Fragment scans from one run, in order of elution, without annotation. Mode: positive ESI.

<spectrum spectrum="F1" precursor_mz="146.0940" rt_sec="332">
<moz>103.955 104.960 105.954 121.966 122.970 123.965 131.962 132.966 133.960 134.959</moz>
<intensity>57.7 2.1 34.0 100.0 4.0 56.8 72.7 2.4 29.6 2.5</intensity>
</spectrum>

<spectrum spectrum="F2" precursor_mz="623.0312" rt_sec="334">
<moz>102.066 124.082 133.084 146.093 155.099 168.106 175.096 177.111 188.104 190.120 199.125 210.116 221.137 243.152 265.165 320.176 331.954 373.962 393.973 413.974 415.977 455.986 475.991 477.989 540.004 541.001 558.012 623.030</moz>
<intensity>9.8 10.2 49.3 18.7 16.9 10.8 15.5 24.2 10.7 8.3 22.3 8.6 13.8 17.4 11.2 8.6 9.4 8.2 16.9 10.0 8.5 10.6 12.6 16.8 68.7 22.0 25.4 100.0</intensity>
</spectrum>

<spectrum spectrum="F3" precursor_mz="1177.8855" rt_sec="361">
<moz>339.268 357.280 358.282 359.284 375.290 376.292 785.592 786.595 787.595</moz>
<intensity>6.2 100.0 25.3 2.8 8.3 2.1 39.4 25.0 5.7</intensity>
</spectrum>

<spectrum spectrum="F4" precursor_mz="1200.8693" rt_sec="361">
<moz>415.283 416.285 417.286 433.291 807.574 808.576 809.577</moz>
<intensity>100.0 21.8 4.1 6.5 38.6 19.5 6.1</intensity>
</spectrum>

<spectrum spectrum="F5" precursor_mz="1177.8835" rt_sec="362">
<moz>243.210 339.268 357.279 358.282 359.284 375.287 785.592 786.595 787.597</moz>
<intensity>2.0 9.0 100.0 23.4 4.1 10.9 47.0 20.2 8.6</intensity>
</spectrum>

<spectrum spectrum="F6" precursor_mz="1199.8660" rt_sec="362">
<moz>415.282 416.285 417.287 433.293 434.292 807.573 808.577 809.581</moz>
<intensity>100.0 28.4 2.8 7.6 3.2 32.2 18.8 6.5</intensity>
</spectrum>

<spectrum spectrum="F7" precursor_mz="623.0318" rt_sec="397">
<moz>133.084 177.113 188.101 241.939 247.929 248.918 269.936 287.946 289.943 290.926 291.939 329.959 331.955 351.960 391.974 393.970 411.979 413.976 415.974 455.990 457.981 475.989 477.990 540.006 541.007 558.018 602.028 623.030</moz>
<intensity>10.4 14.0 12.7 10.5 22.0 10.8 18.7 30.1 19.3 18.8 11.5 11.9 38.0 25.0 16.0 48.7 14.9 24.4 21.9 51.9 12.6 38.1 36.8 80.7 17.4 51.9 15.3 100.0</intensity>
</spectrum>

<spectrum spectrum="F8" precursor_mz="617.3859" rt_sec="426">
<moz>133.084 277.089 278.094 289.941 319.220 331.951 337.095 393.974 433.998 455.981 475.991 477.993 525.340 526.339 540.007 555.260 558.005 617.385</moz>
<intensity>5.8 36.3 8.4 3.5 6.7 4.7 3.0 3.5 4.5 6.5 5.5 4.5 15.1 3.7 9.6 2.8 5.8 100.0</intensity>
</spectrum>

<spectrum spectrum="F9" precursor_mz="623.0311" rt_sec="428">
<moz>125.990 133.085 165.091 166.092 177.114 199.125 226.981 245.938 267.938 274.937 289.943 290.925 331.952 351.960 393.969 413.973 415.971 427.357 428.355 445.369 455.986 457.980 475.994 477.989 540.005 558.013 605.397 623.031</moz>
<intensity>8.9 14.6 88.3 10.6 9.2 9.8 9.1 9.8 10.7 9.2 11.9 17.1 11.1 13.5 28.9 22.8 18.9 61.3 17.2 9.8 35.5 11.8 26.2 23.5 53.6 24.5 14.4 100.0</intensity>
</spectrum>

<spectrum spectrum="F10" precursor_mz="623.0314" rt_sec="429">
<moz>124.079 165.092 166.094 212.136 268.988 269.938 289.946 291.942 329.957 331.953 332.932 351.960 393.969 395.970 413.974 415.971 427.356 428.353 455.986 475.996 477.988 495.998 540.008 541.011 558.017 559.020 605.395 623.030</moz>
<intensity>9.8 59.3 9.3 8.8 8.1 8.8 7.8 11.3 13.6 33.7 13.1 15.3 21.6 10.7 21.1 12.0 41.0 11.9 16.5 19.0 22.9 8.6 42.4 9.1 22.7 8.0 12.3 100.0</intensity>
</spectrum>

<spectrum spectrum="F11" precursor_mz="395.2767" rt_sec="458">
<moz>313.161 393.294 395.276</moz>
<intensity>8.1 14.4 100.0</intensity>
</spectrum>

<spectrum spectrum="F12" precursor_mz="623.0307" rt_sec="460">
<moz>177.110 186.962 206.964 207.984 219.120 246.923 269.937 274.935 289.941 292.924 311.945 329.955 331.959 351.962 354.930 393.969 395.966 411.989 413.976 414.973 415.972 455.987 475.994 477.986 540.002 558.016 559.015 623.032</moz>
<intensity>20.7 14.1 14.2 13.2 14.2 12.6 15.9 14.8 27.8 13.6 32.9 13.3 46.9 20.8 12.8 37.7 14.0 13.2 30.7 17.8 19.8 37.2 30.6 45.2 100.0 78.8 19.0 95.6</intensity>
</spectrum>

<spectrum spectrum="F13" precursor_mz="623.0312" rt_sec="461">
<moz>168.001 177.112 247.942 248.981 269.936 289.939 291.942 329.960 331.953 332.943 333.946 353.956 371.967 373.961 393.971 413.977 415.975 455.987 456.995 457.988 475.991 477.991 478.980 494.008 540.005 541.009 558.016 623.029</moz>
<intensity>12.6 11.0 15.8 11.2 11.7 19.8 12.4 10.7 44.5 16.6 11.1 15.2 16.4 13.1 44.3 29.8 22.6 37.9 12.1 11.6 33.8 58.6 13.7 13.3 81.3 11.3 31.7 100.0</intensity>
</spectrum>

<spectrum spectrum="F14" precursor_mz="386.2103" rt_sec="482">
<moz>147.982 160.988 164.985 171.008 172.019 175.005 175.035 178.998 190.009 201.017 201.044 202.030 204.005 216.036 228.045 232.055 280.107 297.163 320.150 324.170 326.174 327.172 366.187 368.200 369.204 370.199 371.201 386.212</moz>
<intensity>3.0 3.2 2.7 2.6 3.6 3.0 2.7 3.1 2.9 3.9 2.8 4.7 2.7 3.5 3.8 4.8 3.0 3.4 2.7 22.0 10.4 3.3 5.5 32.5 6.8 14.6 3.7 100.0</intensity>
</spectrum>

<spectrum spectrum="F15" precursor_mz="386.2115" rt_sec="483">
<moz>164.985 172.018 173.039 175.003 184.016 188.014 193.016 202.028 203.035 206.995 215.037 216.043 227.074 230.061 232.058 297.164 298.168 304.261 306.282 322.158 324.175 325.177 326.174 366.184 368.201 369.202 370.198 386.212</moz>
<intensity>1.5 1.6 1.7 3.0 1.3 1.6 1.8 1.8 1.7 1.6 1.5 1.7 1.5 1.3 1.7 4.4 1.7 3.0 1.5 2.3 14.7 2.7 4.5 3.3 21.1 3.9 9.3 100.0</intensity>
</spectrum>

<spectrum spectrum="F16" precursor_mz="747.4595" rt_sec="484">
<moz>164.142 205.053 243.210 261.226 288.091 304.267 306.280 322.272 323.275 368.196 370.184 378.206 386.202 387.207 388.200 389.203 390.197 391.203 422.180 423.182 424.176 425.181 426.175 427.174 428.170 448.142 450.127 745.455</moz>
<intensity>3.6 5.8 4.8 4.9 3.5 8.6 44.0 11.1 4.6 6.5 4.9 18.7 100.0 21.6 40.6 19.9 34.8 4.3 84.5 26.3 98.6 36.0 41.7 18.4 9.7 4.4 9.9 5.1</intensity>
</spectrum>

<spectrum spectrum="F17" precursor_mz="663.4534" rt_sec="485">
<moz>133.087 137.130 165.123 179.141 193.158 245.228 263.238 279.231 285.238 329.170 343.161 344.167 345.177 346.179 346.270 347.173 348.175 349.172 361.174 363.187 364.193 365.184 366.187 367.181 381.195 383.195 645.441 663.453</moz>
<intensity>3.4 3.8 4.7 3.6 5.0 4.7 8.7 7.6 3.9 3.1 24.2 9.4 100.0 17.6 9.2 40.5 12.8 14.2 5.6 26.4 5.2 9.5 3.5 6.2 7.6 3.7 7.4 82.1</intensity>
</spectrum>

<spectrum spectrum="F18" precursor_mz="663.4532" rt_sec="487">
<moz>133.097 165.128 167.142 193.160 235.049 245.224 249.052 251.054 263.236 279.231 341.150 343.160 344.164 345.175 346.178 347.172 348.175 349.172 361.172 363.187 364.193 365.184 367.181 381.198 383.192 645.440 647.443 663.452</moz>
<intensity>3.5 5.0 3.5 4.5 3.1 7.3 4.9 3.6 7.1 7.9 3.9 30.1 6.7 100.0 20.4 52.7 15.7 19.4 6.5 33.8 5.6 17.8 4.0 7.2 4.3 9.6 4.3 89.4</intensity>
</spectrum>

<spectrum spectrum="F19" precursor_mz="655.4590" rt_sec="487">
<moz>133.102 145.103 163.146 177.110 183.053 201.021 247.241 257.080 261.221 283.265 317.212 335.166 336.180 337.183 337.225 338.188 353.191 353.272 354.190 355.193 356.195 373.205 378.211 463.372 637.443 652.465 653.461 655.457</moz>
<intensity>5.9 4.5 4.9 4.5 4.5 4.5 9.1 7.4 8.6 22.9 5.4 27.3 19.6 88.8 8.9 10.5 13.0 12.9 15.5 100.0 38.9 6.3 6.4 6.9 6.3 8.1 11.2 93.2</intensity>
</spectrum>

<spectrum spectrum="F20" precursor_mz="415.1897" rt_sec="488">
<moz>137.060 138.064 165.093 177.094 186.047 187.057 189.053 189.091 191.104 199.058 203.104 204.112 217.121 227.091 241.101 271.154 291.194 293.133 295.146 297.147 298.147 323.141 325.142 341.151 343.153 344.253 399.178 415.190</moz>
<intensity>93.0 11.2 12.3 11.6 8.9 8.5 8.8 8.8 9.0 11.8 11.0 8.6 10.4 10.0 9.5 6.1 7.2 8.1 34.9 17.7 8.0 27.5 13.6 22.2 15.4 8.3 7.6 100.0</intensity>
</spectrum>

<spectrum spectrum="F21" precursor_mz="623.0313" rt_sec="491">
<moz>177.108 190.982 245.931 250.911 267.941 269.935 276.157 289.943 290.952 311.947 329.959 331.953 332.939 351.956 353.950 373.968 393.971 413.975 415.970 455.986 475.996 477.989 540.007 541.009 558.018 560.013 619.402 623.029</moz>
<intensity>11.5 12.3 11.2 11.0 14.5 11.6 12.4 11.5 10.0 9.9 12.3 14.0 13.7 24.3 15.3 13.1 35.8 31.2 16.7 23.1 31.0 20.7 66.5 9.7 30.6 9.9 10.6 100.0</intensity>
</spectrum>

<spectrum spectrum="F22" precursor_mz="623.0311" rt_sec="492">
<moz>123.993 125.990 204.978 229.926 248.914 250.915 267.939 287.946 289.940 292.916 331.951 333.949 334.937 352.951 353.959 373.966 393.970 413.976 415.975 455.982 457.982 475.993 477.990 540.004 558.015 619.398 621.391 623.029</moz>
<intensity>11.2 11.0 10.6 18.4 14.1 10.6 15.2 16.8 35.4 12.4 13.7 13.3 12.0 10.6 11.6 24.3 38.8 18.1 19.6 31.3 11.8 42.7 58.8 100.0 34.5 15.8 10.7 76.7</intensity>
</spectrum>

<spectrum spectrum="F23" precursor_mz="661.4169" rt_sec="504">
<moz>205.021 245.051 263.060 267.057 279.234 281.070 283.072 315.172 343.161 344.164 345.157 346.159 347.156 361.172 361.234 362.175 363.170 364.174 365.166 377.168 379.182 380.185 381.180 382.180 383.179 384.183 659.422 661.420</moz>
<intensity>3.0 3.4 7.5 3.4 3.5 8.3 3.5 3.0 19.5 6.3 11.9 5.8 8.9 39.5 2.9 8.8 25.3 9.4 15.0 6.9 100.0 19.0 55.5 17.9 28.9 5.5 86.7 70.1</intensity>
</spectrum>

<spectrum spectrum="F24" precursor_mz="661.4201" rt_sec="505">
<moz>245.051 249.045 263.062 265.060 267.059 281.072 283.071 343.161 344.166 345.157 346.159 347.158 359.156 361.173 362.176 363.169 364.172 365.166 366.173 377.165 379.182 380.185 381.179 382.181 383.178 384.180 659.422 661.420</moz>
<intensity>3.2 2.7 5.3 2.7 2.5 5.0 4.2 18.5 5.0 14.2 3.5 7.2 2.7 37.6 11.1 26.5 10.3 11.3 2.7 5.7 100.0 15.1 59.5 18.6 33.9 7.3 92.1 53.9</intensity>
</spectrum>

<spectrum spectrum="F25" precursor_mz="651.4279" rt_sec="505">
<moz>199.035 215.058 259.061 284.093 289.092 321.239 349.161 351.162 352.169 353.176 354.180 367.173 369.189 370.188 371.188 372.191 373.191 374.188 389.193 394.197 649.432 651.427</moz>
<intensity>2.5 4.2 3.5 2.6 2.7 4.3 3.8 11.3 5.4 41.5 8.7 2.3 10.9 6.6 100.0 29.5 7.1 2.5 3.1 2.0 4.8 82.3</intensity>
</spectrum>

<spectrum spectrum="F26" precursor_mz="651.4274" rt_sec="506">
<moz>170.976 173.010 174.042 177.014 185.009 187.028 209.021 215.055 273.077 351.169 352.177 353.176 354.178 355.188 369.182 370.195 371.187 372.192 373.191 389.194 394.195 649.445 651.427</moz>
<intensity>3.2 7.0 4.8 5.9 3.7 6.8 5.1 4.0 5.5 15.7 6.5 41.0 15.2 4.1 8.2 5.4 100.0 32.7 5.5 8.7 3.1 5.9 88.0</intensity>
</spectrum>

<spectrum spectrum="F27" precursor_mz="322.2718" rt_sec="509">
<moz>321.240 322.272</moz>
<intensity>30.2 100.0</intensity>
</spectrum>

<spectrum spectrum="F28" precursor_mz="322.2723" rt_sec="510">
<moz>321.239 322.272</moz>
<intensity>23.4 100.0</intensity>
</spectrum>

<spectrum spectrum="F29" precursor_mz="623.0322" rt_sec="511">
<moz>137.094 165.091 166.096 186.963 204.975 274.935 287.949 289.939 290.925 311.948 321.235 322.272 323.275 329.961 331.954 351.962 353.954 354.942 393.971 415.972 447.386 455.990 457.983 475.995 477.990 540.005 558.015 623.032</moz>
<intensity>13.6 100.0 9.1 9.7 12.1 9.1 8.3 9.9 10.1 10.2 8.3 54.2 13.4 9.8 18.7 12.9 16.7 10.7 22.8 16.2 21.0 13.7 9.8 26.8 31.0 55.6 30.4 78.2</intensity>
</spectrum>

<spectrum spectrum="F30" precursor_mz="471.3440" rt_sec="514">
<moz>455.059 471.344</moz>
<intensity>5.5 100.0</intensity>
</spectrum>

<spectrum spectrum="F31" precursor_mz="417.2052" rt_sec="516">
<moz>145.008 149.005 159.022 163.017 186.046 187.051 201.068 213.070 215.085 229.103 241.104 242.106 243.099 297.165 298.168 299.161 300.166 325.158 326.161 327.155 343.169 344.171 345.167 346.170 399.196 400.195 401.195 417.207</moz>
<intensity>3.1 2.3 4.1 3.4 4.1 2.2 3.7 2.0 6.0 2.1 2.4 2.5 1.8 79.7 9.8 33.2 4.1 24.8 4.0 7.7 32.7 8.0 14.0 2.4 11.8 6.2 7.4 100.0</intensity>
</spectrum>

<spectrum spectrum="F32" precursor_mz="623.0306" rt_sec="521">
<moz>168.002 204.973 212.912 245.935 274.934 287.946 289.945 290.932 329.957 331.950 332.959 351.964 352.941 353.954 393.968 395.966 411.976 413.981 415.971 455.988 457.973 475.991 477.990 478.981 540.004 540.996 558.019 623.031</moz>
<intensity>16.9 11.1 12.4 9.7 12.3 13.4 9.8 15.2 12.6 26.8 15.7 17.8 10.1 22.5 43.0 15.0 15.7 16.4 18.2 30.8 13.8 31.4 32.0 9.6 88.7 15.5 32.2 100.0</intensity>
</spectrum>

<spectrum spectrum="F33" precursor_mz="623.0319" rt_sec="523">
<moz>206.974 227.927 245.939 246.920 247.937 290.005 291.938 311.954 331.953 332.940 333.000 333.948 349.963 351.962 352.946 393.970 395.986 411.977 413.975 415.969 455.987 475.995 476.991 477.990 478.968 540.005 558.013 623.033</moz>
<intensity>14.4 11.3 10.4 9.1 17.7 14.6 11.0 11.4 16.5 10.6 10.3 14.2 11.3 15.5 11.7 15.4 10.8 10.3 26.9 25.4 28.6 28.6 9.3 36.7 9.8 80.4 31.5 100.0</intensity>
</spectrum>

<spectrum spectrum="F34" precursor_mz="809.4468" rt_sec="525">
<moz>130.905 174.930 190.945 191.947 192.942 193.943 194.939 335.167 336.174 337.203 337.273 338.275 343.161 344.159 345.155 346.158 347.159 409.204 417.199 418.200 419.194 453.173 454.178 455.171 456.174 457.169 458.173 459.170</moz>
<intensity>5.0 7.1 87.6 5.9 85.2 7.9 52.4 5.8 5.0 6.0 100.0 31.1 27.7 12.7 8.3 6.4 9.2 12.0 18.5 10.2 12.2 99.8 26.7 80.4 23.5 42.1 8.3 6.0</intensity>
</spectrum>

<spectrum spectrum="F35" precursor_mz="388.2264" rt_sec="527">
<moz>169.998 172.019 184.018 192.012 198.037 203.037 212.046 214.064 216.044 226.060 229.053 230.064 242.094 256.115 299.181 301.176 306.280 307.283 324.176 326.190 327.191 328.187 368.199 370.216 371.220 372.215 373.218 388.226</moz>
<intensity>2.2 4.5 2.0 2.1 3.1 2.3 2.0 4.9 2.5 2.2 2.5 2.0 2.6 2.1 8.0 2.8 6.9 2.6 4.4 22.1 3.0 12.4 6.9 43.6 10.0 22.8 5.5 100.0</intensity>
</spectrum>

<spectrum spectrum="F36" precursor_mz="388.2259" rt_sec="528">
<moz>160.994 172.022 188.016 192.009 202.027 214.066 216.043 218.040 226.064 228.078 231.105 242.100 298.160 299.179 306.279 307.275 324.172 326.192 327.194 328.188 346.184 368.203 369.204 370.215 371.220 372.214 373.247 388.227</moz>
<intensity>2.6 2.8 2.3 2.4 4.7 3.9 2.4 2.2 2.9 3.3 2.4 2.4 2.6 3.1 7.5 2.4 4.3 21.8 4.8 7.7 2.5 5.9 2.9 55.8 13.0 19.1 2.5 100.0</intensity>
</spectrum>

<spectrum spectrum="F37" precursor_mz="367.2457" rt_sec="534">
<moz>95.085 128.965 199.012 223.128 283.135 285.139 287.135 297.120 299.128 301.144 303.144 319.156 321.156 324.163 337.168 339.169 342.176 344.172 346.181 352.359 365.270 367.245</moz>
<intensity>4.1 3.8 3.6 4.4 7.1 4.5 4.3 5.2 3.4 15.4 9.3 16.3 4.3 4.5 3.7 4.8 5.4 3.1 3.2 3.5 4.7 100.0</intensity>
</spectrum>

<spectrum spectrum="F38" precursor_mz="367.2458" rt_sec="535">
<moz>143.000 145.014 176.116 179.053 193.008 195.138 201.151 229.060 259.100 279.104 281.116 283.136 285.138 299.132 301.145 303.146 305.136 319.157 320.157 321.161 323.156 324.160 337.167 342.172 344.172 365.133 365.267 367.246</moz>
<intensity>1.7 1.7 1.7 2.6 1.8 1.7 5.6 2.6 3.0 2.5 3.2 12.0 3.4 1.7 6.0 3.4 3.5 6.7 1.7 3.1 2.5 2.9 5.1 5.0 3.4 2.2 7.2 100.0</intensity>
</spectrum>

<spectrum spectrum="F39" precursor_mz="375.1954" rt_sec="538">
<moz>145.008 159.022 161.022 163.016 173.040 178.003 187.053 191.014 199.055 203.048 205.024 207.026 220.038 241.100 263.071 297.165 298.168 299.162 325.158 327.151 329.143 350.163 355.162 357.184 358.190 359.184 360.187 375.196</moz>
<intensity>3.8 3.3 3.2 3.7 6.7 3.5 3.9 5.8 3.8 3.3 3.3 3.5 3.0 4.6 9.8 21.4 3.5 16.8 3.0 4.2 2.9 3.8 3.3 22.7 3.5 11.2 4.8 100.0</intensity>
</spectrum>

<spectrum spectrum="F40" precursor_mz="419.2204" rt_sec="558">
<moz>122.983 145.007 151.015 163.020 173.039 175.034 187.056 191.046 201.069 202.075 217.078 229.100 245.114 299.179 300.182 301.177 302.181 327.174 328.181 329.173 345.184 346.189 347.183 348.183 401.210 402.208 403.207 419.221</moz>
<intensity>2.1 4.1 2.5 2.2 2.2 2.9 4.8 2.1 4.0 1.9 2.1 2.7 2.0 81.8 11.6 31.2 5.5 15.1 2.7 8.6 36.7 10.7 16.2 2.4 15.7 3.6 3.4 100.0</intensity>
</spectrum>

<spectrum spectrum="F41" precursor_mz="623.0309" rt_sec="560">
<moz>165.090 247.938 267.938 269.936 274.932 290.931 292.920 309.952 311.945 331.956 333.954 351.959 371.971 391.975 393.970 396.947 413.978 415.969 455.986 457.974 475.991 477.992 479.978 540.003 558.015 620.534 621.433 623.029</moz>
<intensity>14.9 12.2 13.6 13.5 10.8 9.0 10.8 15.2 10.3 44.4 19.2 25.7 8.7 10.0 29.1 12.5 15.1 27.8 24.8 15.8 36.6 25.4 10.5 63.1 18.1 38.7 11.3 100.0</intensity>
</spectrum>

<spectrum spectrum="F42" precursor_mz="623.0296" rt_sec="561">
<moz>204.979 227.926 269.935 274.935 287.946 288.935 289.943 291.939 311.955 329.957 331.953 333.947 351.963 354.948 393.974 413.979 415.967 416.950 455.985 457.983 475.989 477.992 540.005 541.006 558.015 620.362 620.516 623.031</moz>
<intensity>21.5 10.0 10.3 13.5 10.8 11.8 26.5 13.7 18.4 14.1 17.8 16.6 21.3 13.9 40.1 33.3 9.8 13.0 19.8 15.7 41.0 48.0 94.7 13.4 35.7 10.8 12.4 100.0</intensity>
</spectrum>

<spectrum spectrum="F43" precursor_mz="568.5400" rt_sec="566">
<moz>113.095 152.006 170.153 171.156 184.168 210.090 211.044 245.224 247.242 263.230 265.250 279.231 283.264 339.288 345.173 347.168 349.175 357.297 363.185 382.371 419.211 420.221 421.214 423.214 439.420 568.538</moz>
<intensity>7.2 6.0 89.2 16.0 9.4 5.3 11.1 6.6 5.6 5.6 20.0 8.9 5.1 31.7 6.2 10.3 5.1 22.3 8.9 4.8 13.8 6.4 11.7 6.3 16.6 100.0</intensity>
</spectrum>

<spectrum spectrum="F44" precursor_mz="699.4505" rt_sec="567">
<moz>109.103 135.118 149.132 165.131 181.157 223.170 277.216 279.230 280.233 339.127 339.288 340.288 341.148 343.161 344.165 345.161 346.171 347.167 348.175 361.172 363.184 365.183 419.213 420.215 421.209 422.212 423.210 699.455</moz>
<intensity>6.5 4.5 5.3 4.6 5.0 6.2 5.0 15.1 8.1 4.7 13.0 8.2 7.0 65.1 18.2 28.1 8.9 18.8 6.8 4.9 12.6 10.4 100.0 17.7 43.4 12.9 10.8 5.2</intensity>
</spectrum>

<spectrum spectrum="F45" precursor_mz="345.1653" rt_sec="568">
<moz>121.102 130.990 145.006 147.004 150.999 157.006 158.999 159.024 163.017 165.015 173.012 173.038 177.033 186.045 199.056 215.067 215.085 241.103 243.101 279.234 297.165 298.168 299.163 300.163 325.157 327.159 343.168 345.167</moz>
<intensity>5.8 5.5 10.5 7.4 3.8 3.4 4.7 5.9 7.2 3.6 4.2 4.1 3.5 5.0 4.6 4.9 4.8 9.8 5.0 5.3 27.6 6.8 17.4 3.7 9.2 6.7 100.0 69.5</intensity>
</spectrum>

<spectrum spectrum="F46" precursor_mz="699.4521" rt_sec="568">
<moz>109.100 135.120 175.147 179.139 245.225 263.235 279.230 280.233 281.239 327.163 339.165 339.289 340.165 341.141 343.160 344.162 345.164 346.164 347.169 349.174 361.169 363.184 365.185 419.214 420.217 421.211 422.213 423.207</moz>
<intensity>5.5 8.5 5.9 5.7 6.1 11.1 22.1 8.3 6.9 8.4 5.4 9.4 5.5 10.4 99.9 20.5 33.3 14.9 15.7 6.0 6.3 17.7 19.3 100.0 26.1 64.3 8.5 14.9</intensity>
</spectrum>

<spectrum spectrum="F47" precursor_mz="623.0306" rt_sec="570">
<moz>123.994 137.134 149.130 187.142 246.924 269.933 274.933 279.230 289.946 291.939 331.953 333.949 343.161 344.165 345.158 346.165 347.159 351.962 391.974 393.967 413.973 415.975 455.987 475.990 477.990 540.007 558.017 623.031</moz>
<intensity>6.7 7.4 6.7 8.4 7.2 8.6 7.0 11.2 7.4 8.2 9.9 6.7 100.0 16.1 36.5 6.9 10.7 8.1 8.3 15.4 7.6 7.3 18.7 10.6 20.3 14.3 14.8 37.4</intensity>
</spectrum>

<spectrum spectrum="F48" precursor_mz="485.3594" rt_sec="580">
<moz>485.359</moz>
<intensity>100.0</intensity>
</spectrum>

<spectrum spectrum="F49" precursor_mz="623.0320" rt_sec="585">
<moz>162.966 277.218 279.238 289.943 290.926 329.959 331.952 333.953 343.158 345.158 346.153 351.959 371.968 393.970 413.974 415.972 416.953 455.985 457.987 475.993 477.989 494.002 540.002 541.012 558.013 559.021 583.399 623.030</moz>
<intensity>17.8 13.3 24.3 25.7 28.6 15.1 22.0 19.5 100.0 57.1 21.5 29.8 17.6 58.8 30.3 12.9 12.9 45.2 16.5 39.5 42.3 12.0 94.4 18.3 31.2 12.2 14.0 81.8</intensity>
</spectrum>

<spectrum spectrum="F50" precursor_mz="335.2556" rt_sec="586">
<moz>335.256</moz>
<intensity>100.0</intensity>
</spectrum>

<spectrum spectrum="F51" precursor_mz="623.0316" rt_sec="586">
<moz>167.997 212.916 245.933 265.953 269.933 283.261 287.939 289.942 290.929 292.924 309.947 310.941 329.951 331.952 349.961 353.962 393.969 413.974 415.973 455.986 457.981 475.995 477.990 540.007 541.001 558.017 606.687 623.028</moz>
<intensity>18.9 16.0 14.0 10.4 19.9 10.6 22.5 29.2 20.8 20.8 14.6 10.6 10.1 28.1 11.9 22.8 52.3 18.2 19.8 26.5 20.1 33.8 46.9 75.1 14.3 29.1 17.0 100.0</intensity>
</spectrum>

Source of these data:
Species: Homo sapiens
Acquired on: maXis
Study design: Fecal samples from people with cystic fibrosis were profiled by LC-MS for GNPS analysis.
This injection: material: feces; clinical group: cystic fibrosis
Study: CF Fecal study
